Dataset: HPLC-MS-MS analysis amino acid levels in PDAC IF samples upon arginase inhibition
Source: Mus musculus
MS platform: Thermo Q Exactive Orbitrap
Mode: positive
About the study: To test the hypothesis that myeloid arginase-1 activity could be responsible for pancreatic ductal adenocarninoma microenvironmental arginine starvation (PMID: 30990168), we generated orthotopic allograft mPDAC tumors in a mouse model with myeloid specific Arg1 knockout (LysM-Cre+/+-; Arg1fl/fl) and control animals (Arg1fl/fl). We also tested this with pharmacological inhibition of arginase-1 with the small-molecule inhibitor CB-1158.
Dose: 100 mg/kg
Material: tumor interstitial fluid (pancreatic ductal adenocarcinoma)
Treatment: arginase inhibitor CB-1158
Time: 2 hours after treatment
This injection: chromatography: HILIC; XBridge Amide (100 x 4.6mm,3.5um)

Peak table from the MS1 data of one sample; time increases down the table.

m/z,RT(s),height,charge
194.9954,384,1.8e5,-
141.5527,384,1.7e5,-
91.0232,384,1.6e5,-
140.0453,384,1.6e5,-
314.2797,384,1.5e5,-
216.2260,384,1.5e5,-
255.0278,384,1.3e5,-
266.1514,384,1.3e5,-
112.0383,384,1.2e5,-
425.1352,384,1.2e5,-
121.5412,384,1.1e5,-
238.0188,384,1.1e5,-
417.0833,384,1.1e5,-
200.0438,384,1.0e5,-
398.2406,384,1.0e5,-
279.0721,384,9.6e4,-
231.0673,384,8.7e4,-
255.9769,384,8.4e4,-
122.5536,384,7.7e4,-
250.1775,384,7.7e4,-
147.1621,384,7.6e4,-
190.1435,384,7.4e4,-
131.0441,384,6.8e4,-
89.0685,384,6.7e4,-
233.0781,384,6.6e4,-
122.5470,384,6.5e4,-
160.1806,384,6.4e4,-
321.0589,384,6.0e4,-
140.0129,384,6.0e4,-
263.0948,384,6.0e4,-
177.0182,384,5.8e4,-
223.0325,384,5.6e4,-
97.9912,384,5.2e4,-
111.0391,384,4.8e4,-
373.2478,384,4.8e4,-
130.0449,384,4.4e4,-
230.2477,384,4.3e4,-
179.1035,384,4.2e4,-
401.1093,384,4.2e4,-
443.2049,384,4.1e4,-
124.0480,384,4.1e4,-
203.2127,384,4.0e4,-
156.1129,384,3.6e4,-
301.1044,384,3.5e4,-
257.0248,384,3.3e4,-
222.2666,384,3.2e4,-
203.0623,385,8.5e5,1
164.9350,385,4.4e5,-
148.9610,385,4.0e5,-
218.0445,385,2.4e5,-
298.1410,385,2.2e5,-
132.9871,385,1.7e5,-
239.0501,385,1.4e5,-
244.0887,385,1.3e5,-
204.0269,385,1.2e5,-
61.0407,385,1.1e5,-
219.0045,385,1.0e5,-
282.1671,385,9.6e4,-
240.0030,385,8.7e4,-
62.0368,385,7.6e4,-
61.0413,385,6.6e4,-
166.9331,385,6.0e4,-
198.2088,385,5.5e4,-
196.9924,385,5.4e4,-
78.0661,385,5.3e4,-
218.0068,385,5.1e4,-
146.1711,385,5.0e4,-
284.9792,385,4.3e4,-
245.0533,385,4.1e4,-
272.1853,385,4.0e4,-
435.3153,385,3.9e4,-
284.2329,385,3.8e4,-
447.3459,385,3.7e4,-
262.7578,385,3.4e4,-
153.2088,385,3.3e4,-
201.0311,387,6.0e4,-
61.0415,387,5.0e4,-
195.1490,387,4.0e4,-
218.1748,388,4.0e5,1
219.0287,388,3.4e5,-
256.9844,388,2.5e5,-
225.0829,388,1.2e5,-
186.0540,388,7.3e4,-
214.1547,388,7.0e4,-
156.1017,388,6.3e4,-
251.1023,388,4.0e4,-
162.0547,388,3.7e4,-
248.1695,390,1.9e5,-
241.0111,390,1.9e5,-
184.1806,390,1.4e5,-
320.1809,390,1.1e5,-
232.9399,390,7.8e4,-
202.0670,390,7.5e4,-
192.2308,390,7.4e4,-
452.3590,390,7.2e4,-
185.0580,390,7.2e4,-
265.9735,390,6.8e4,-
89.1072,390,5.9e4,-
186.8281,390,5.8e4,-
225.0332,390,5.8e4,-
249.9998,390,5.3e4,-
188.8253,390,5.1e4,-
225.1341,390,4.4e4,-
393.1514,390,4.0e4,-
170.1536,390,3.6e4,-
151.0613,390,3.6e4,-
471.1749,390,3.6e4,-
316.9961,390,3.4e4,-
407.1666,390,3.4e4,-
88.1119,390,3.3e4,-
138.0912,391,7.0e4,-
234.9612,391,3.9e4,-
160.1330,393,2.7e5,-
304.2113,393,1.4e5,-
258.1697,393,7.9e4,-
206.1510,393,3.6e4,-
268.9457,393,3.1e4,-
206.1147,394,2.7e5,-
126.1276,394,5.5e4,-
244.0709,394,5.0e4,-
359.2281,394,4.7e4,-
199.0010,395,6.4e5,-
158.1650,395,4.5e5,1
200.9964,395,2.5e5,-
185.0211,395,2.4e5,-
232.0489,395,1.8e5,-
191.0224,395,1.6e5,-
226.1910,395,1.2e5,-
354.9405,395,1.1e5,-
188.1754,395,9.5e4,-
175.0449,395,7.7e4,-
191.0078,395,6.0e4,-
251.0436,395,5.1e4,-
228.0966,395,4.5e4,-
206.9817,395,4.5e4,-
202.9938,395,4.2e4,-
189.0882,395,3.8e4,-
454.3423,395,3.8e4,-
216.0275,395,3.4e4,-
172.8515,395,3.2e4,-
94.9295,397,9.6e4,-
338.9660,397,9.1e4,-
256.9731,397,7.8e4,-
204.0156,397,5.3e4,-
176.8753,397,3.8e4,-
101.1073,397,3.2e4,-
297.9905,398,2.5e5,-
316.1608,398,1.1e5,-
280.1539,398,7.2e4,-
258.1080,398,6.9e4,-
214.9626,398,5.4e4,-
121.9695,398,4.3e4,-
358.0115,398,4.0e4,-
270.8846,398,3.6e4,-
219.0173,398,3.1e4,-
196.9521,400,5.5e5,-
294.9288,400,4.7e5,-
232.2016,400,2.6e5,-
223.2729,400,2.2e5,-
158.0123,400,1.9e5,-
184.0636,400,1.6e5,-
378.0704,400,1.0e5,-
181.0215,400,7.2e4,-
158.9957,400,7.2e4,-
436.9434,400,7.0e4,-
139.9145,400,6.6e4,-
222.0191,400,5.9e4,-
127.1229,400,4.8e4,-
123.9406,400,4.3e4,-
150.9766,400,3.8e4,-
262.9817,401,3.5e5,-
199.9990,401,3.0e5,-
201.0647,401,2.9e5,-
234.9168,401,2.5e5,-
112.1120,401,1.6e5,-
210.2666,401,1.6e5,-
376.9314,401,1.5e5,-
115.0501,401,1.1e5,-
78.9556,401,8.9e4,-
160.9010,401,8.2e4,-
226.0814,401,8.0e4,-
204.2200,401,7.7e4,-
182.0257,401,7.4e4,-
236.9149,401,5.7e4,-
338.9761,401,5.5e4,-
137.1887,401,5.5e4,-
144.9273,401,5.3e4,-
208.0747,401,4.7e4,-
198.9887,401,3.9e4,-
395.9669,401,3.5e4,-
218.9429,403,7.8e5,1
196.9833,403,5.3e5,-
163.1089,403,4.4e5,-
212.9571,403,3.5e5,-
183.0612,403,3.5e5,-
284.1254,403,2.8e5,-
120.1032,403,2.8e5,-
268.1515,403,2.4e5,-
181.0098,403,2.2e5,-
185.0910,403,2.1e5,-
